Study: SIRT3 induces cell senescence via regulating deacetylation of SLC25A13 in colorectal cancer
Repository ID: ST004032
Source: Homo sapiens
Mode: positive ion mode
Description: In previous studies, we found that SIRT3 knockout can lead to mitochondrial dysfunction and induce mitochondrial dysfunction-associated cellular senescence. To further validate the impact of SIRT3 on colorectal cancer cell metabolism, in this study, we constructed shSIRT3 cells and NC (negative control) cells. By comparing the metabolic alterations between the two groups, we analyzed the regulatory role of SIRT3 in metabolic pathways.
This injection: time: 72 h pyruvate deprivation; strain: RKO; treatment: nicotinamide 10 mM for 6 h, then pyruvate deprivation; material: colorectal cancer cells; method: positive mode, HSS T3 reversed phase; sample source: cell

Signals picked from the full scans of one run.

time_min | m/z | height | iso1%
0.23 | 115.0750 | 5.4e5 | -
0.41 | 115.0387 | 1.5e6 | -
0.48 | 115.0387 | 1.5e6 | -
0.54 | 115.0387 | 1.5e6 | -
0.66 | 115.0750 | 5.5e5 | -
0.71 | 115.0750 | 5.9e5 | -
0.72 | 115.0387 | 1.8e6 | -
0.80 | 115.0387 | 1.6e6 | -
0.93 | 88.0234 | 3.2e5 | -
0.95 | 115.0751 | 5.3e5 | -
0.98 | 192.9785 | 3.5e5 | -
1.01 | 136.9526 | 1.3e6 | -
1.04 | 112.1119 | 3.6e6 | 8
1.04 | 82.5374 | 2.3e6 | -
1.04 | 221.1481 | 5.5e5 | -
1.04 | 102.1152 | 5.0e5 | -
1.04 | 251.1588 | 4.4e5 | -
1.05 | 227.9434 | 5.1e5 | -
1.05 | 184.9688 | 4.5e5 | -
1.07 | 147.0496 | 4.1e6 | 12
1.07 | 111.0094 | 2.8e6 | -
1.07 | 175.0444 | 2.4e6 | 14
1.07 | 170.0655 | 2.4e6 | -
1.07 | 159.0495 | 2.0e6 | 10
1.07 | 114.9874 | 1.6e6 | 13
1.07 | 133.9985 | 1.5e6 | -
1.07 | 118.0347 | 1.5e6 | -
1.07 | 165.0601 | 1.4e6 | 20
1.07 | 235.9726 | 1.3e6 | -
1.07 | 177.0236 | 1.1e6 | -
1.07 | 221.9297 | 9.1e5 | -
1.07 | 249.9244 | 7.9e5 | -
1.07 | 84.0116 | 6.9e5 | -
1.07 | 83.0149 | 6.3e5 | -
1.07 | 204.9276 | 6.2e5 | -
1.07 | 159.0132 | 5.5e5 | -
1.07 | 135.0497 | 5.1e5 | -
1.07 | 231.0338 | 5.0e5 | -
1.07 | 202.9793 | 4.6e5 | -
1.07 | 237.9701 | 4.4e5 | -
